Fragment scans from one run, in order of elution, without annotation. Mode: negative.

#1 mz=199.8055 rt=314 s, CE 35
strong (>30%): 162.8385 164.8355 199.8043
medium (5-30%): 59.0135 61.9880

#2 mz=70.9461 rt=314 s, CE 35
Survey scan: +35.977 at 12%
strong (>30%): 52.7417 55.6055 58.4221 63.0552 68.1019

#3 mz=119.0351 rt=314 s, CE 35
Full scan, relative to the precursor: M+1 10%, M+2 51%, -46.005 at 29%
strong (>30%): 59.0135

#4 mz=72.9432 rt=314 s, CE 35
strong (>30%): 50.7148 67.5855

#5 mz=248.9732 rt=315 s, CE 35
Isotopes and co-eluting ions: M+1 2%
strong (>30%): 248.9728
medium (5-30%): 70.9458
weak (<5%): 61.9982 72.9428 95.0688 108.1446 121.1370 145.9161 161.1903

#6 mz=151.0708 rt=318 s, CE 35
strong (>30%): 86.0511 88.0668 106.0774 151.0706

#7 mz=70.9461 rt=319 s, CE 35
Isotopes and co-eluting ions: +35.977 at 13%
strong (>30%): 50.7142

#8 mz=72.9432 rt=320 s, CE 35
strong (>30%): 50.7141 51.0465 53.5219 60.1442 62.8219

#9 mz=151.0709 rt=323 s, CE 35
strong (>30%): 86.0510 88.0667 106.0772 151.0703

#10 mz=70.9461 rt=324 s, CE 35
strong (>30%): 50.9645 56.2979 60.3436 68.2963 68.8167

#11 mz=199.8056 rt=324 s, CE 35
strong (>30%): 162.8389 164.8359 199.8048
medium (5-30%): 59.0135

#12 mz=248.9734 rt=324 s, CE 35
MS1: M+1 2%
strong (>30%): 248.9728
weak (<5%): 70.9458 72.9429 108.0929 109.1113 168.0378

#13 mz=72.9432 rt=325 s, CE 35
strong (>30%): 50.7144 63.3758 66.4325

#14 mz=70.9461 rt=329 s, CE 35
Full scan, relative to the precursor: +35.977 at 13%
strong (>30%): 50.0784 50.1994 50.3576 50.9812 52.0441 52.1354 52.8774 53.7063 54.2485 54.8937 56.0545 57.0438 59.7910 60.3519 60.8325 62.0537 62.4389 63.9718 64.6525 64.8673 65.1293 67.0679 67.8993 68.2240 68.4796 69.0278

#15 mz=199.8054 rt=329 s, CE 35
strong (>30%): 162.8389 164.8358 199.8048
medium (5-30%): 59.0136

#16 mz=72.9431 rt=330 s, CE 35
strong (>30%): 53.3424 57.3789 66.4437

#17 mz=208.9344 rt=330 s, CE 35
strong (>30%): 59.0135 142.9918 154.9471 172.9570
medium (5-30%): 100.0747

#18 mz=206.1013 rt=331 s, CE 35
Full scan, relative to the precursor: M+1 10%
strong (>30%): 92.0584 96.0326 188.0907 206.1012
medium (5-30%): 55.8998 148.0481
weak (<5%): 104.8654

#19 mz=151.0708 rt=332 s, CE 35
strong (>30%): 86.0511 88.0667 106.0774 151.0706

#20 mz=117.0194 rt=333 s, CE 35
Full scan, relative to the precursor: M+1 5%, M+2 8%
strong (>30%): 59.0135

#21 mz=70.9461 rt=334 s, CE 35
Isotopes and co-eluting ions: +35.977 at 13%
strong (>30%): 50.4593 50.4906 51.1191 51.6495 51.9262 53.1519 53.4173 55.0263 55.9580 56.1909 56.4432 57.5400 57.7072 58.3077 59.9289 64.7401 66.8363 67.0262 67.6527 68.2269 68.9458 69.1458

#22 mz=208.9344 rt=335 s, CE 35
strong (>30%): 142.9920 154.9469
medium (5-30%): 55.9966 59.0135 92.9952 126.1275

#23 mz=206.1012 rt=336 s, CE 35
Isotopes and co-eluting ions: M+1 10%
strong (>30%): 92.0583 96.0325 188.0906
medium (5-30%): 148.0480 206.1008
weak (<5%): 57.0453

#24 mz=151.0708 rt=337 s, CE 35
strong (>30%): 86.0511 88.0668 106.0774 151.0706

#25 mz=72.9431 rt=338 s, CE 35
strong (>30%): 51.1618 53.5480 63.7214 64.4598 65.0652 67.2894

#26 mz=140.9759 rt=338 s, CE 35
strong (>30%): 59.0135
medium (5-30%): 70.9457

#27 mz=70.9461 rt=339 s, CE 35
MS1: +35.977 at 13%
strong (>30%): 50.7142 53.5528 53.8612 68.0557

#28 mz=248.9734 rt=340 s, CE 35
strong (>30%): 248.9729
weak (<5%): 59.0136 59.9531 64.0297 87.9725 92.9558

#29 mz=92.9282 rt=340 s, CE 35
strong (>30%): 59.0135 65.0142 92.9277
medium (5-30%): 60.0169 64.0063 65.9982
weak (<5%): 75.9947

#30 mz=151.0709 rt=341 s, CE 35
strong (>30%): 86.0511 88.0668 106.0774 151.0706
medium (5-30%): 92.9278

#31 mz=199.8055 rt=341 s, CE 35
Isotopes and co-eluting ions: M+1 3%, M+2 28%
strong (>30%): 162.8389 164.8359 199.8048
medium (5-30%): 61.9882

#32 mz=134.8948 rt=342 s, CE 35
strong (>30%): 134.8943
medium (5-30%): 99.9255
weak (<5%): 107.0361

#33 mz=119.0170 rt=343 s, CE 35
strong (>30%): 59.0135

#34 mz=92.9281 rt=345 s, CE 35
strong (>30%): 59.0135 64.0064 65.0142 92.9277
medium (5-30%): 60.0169 65.9982 89.9380

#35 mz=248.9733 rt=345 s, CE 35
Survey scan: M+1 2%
strong (>30%): 248.9727
weak (<5%): 59.0136 77.0845 79.9571 93.0811 94.9249 162.7958 206.1144 219.0440

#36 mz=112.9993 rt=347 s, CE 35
strong (>30%): 68.9954

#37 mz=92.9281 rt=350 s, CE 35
strong (>30%): 59.0135 64.0064 65.0142 92.9277
medium (5-30%): 65.9982
weak (<5%): 55.9623 80.0293

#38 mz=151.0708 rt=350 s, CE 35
strong (>30%): 86.0511 88.0668 106.0774 151.0706
medium (5-30%): 71.0136 92.9278 118.8995
weak (<5%): 115.0035

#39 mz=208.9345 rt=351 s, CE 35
strong (>30%): 92.9276
medium (5-30%): 59.0135 68.9954 92.9644 92.9955 94.0805 112.9854 142.9921 154.9468

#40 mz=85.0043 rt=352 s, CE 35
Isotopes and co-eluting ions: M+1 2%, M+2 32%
strong (>30%): 85.0039
medium (5-30%): 57.9931

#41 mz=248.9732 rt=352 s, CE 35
strong (>30%): 248.9729
medium (5-30%): 94.9248
weak (<5%): 59.0136 89.1148 92.9276 95.8939 98.0304 131.9726 144.0719 169.1823 181.9437

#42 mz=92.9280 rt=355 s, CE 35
strong (>30%): 59.0135 65.0142 92.9277
medium (5-30%): 64.0064 65.9982
weak (<5%): 60.0169 79.8820 80.0601

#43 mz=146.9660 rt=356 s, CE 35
strong (>30%): 61.9881
medium (5-30%): 89.0242

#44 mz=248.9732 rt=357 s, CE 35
strong (>30%): 248.9728
weak (<5%): 54.0080 59.0135 61.9880 94.9248 143.1527 193.1933 197.2262 219.0436 226.1877

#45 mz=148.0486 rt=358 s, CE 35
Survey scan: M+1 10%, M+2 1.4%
strong (>30%): 59.0135 148.0481
medium (5-30%): 54.9679 88.0036 92.0017 103.9564 105.0873

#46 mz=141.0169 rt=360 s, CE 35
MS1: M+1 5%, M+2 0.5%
strong (>30%): 59.0135

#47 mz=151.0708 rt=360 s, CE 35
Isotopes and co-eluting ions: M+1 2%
strong (>30%): 86.0510 88.0667 106.0772 151.0703
medium (5-30%): 92.9277

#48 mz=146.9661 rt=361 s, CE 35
strong (>30%): 61.9880
weak (<5%): 89.0241

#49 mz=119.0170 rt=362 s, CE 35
strong (>30%): 59.0135

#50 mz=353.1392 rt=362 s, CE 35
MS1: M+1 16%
strong (>30%): 148.0484 165.0748
medium (5-30%): 72.0090 353.1389

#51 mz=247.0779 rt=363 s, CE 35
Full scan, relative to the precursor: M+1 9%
strong (>30%): 148.0480 165.0743
medium (5-30%): 72.0087

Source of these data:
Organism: Homo sapiens
Acquired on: Thermo Orbitrap Fusion Lumos Tribrid
Method: HILIC negative mode
Material: pre-infusion CD19 CAR-T cells
Clinical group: leukemia
Sample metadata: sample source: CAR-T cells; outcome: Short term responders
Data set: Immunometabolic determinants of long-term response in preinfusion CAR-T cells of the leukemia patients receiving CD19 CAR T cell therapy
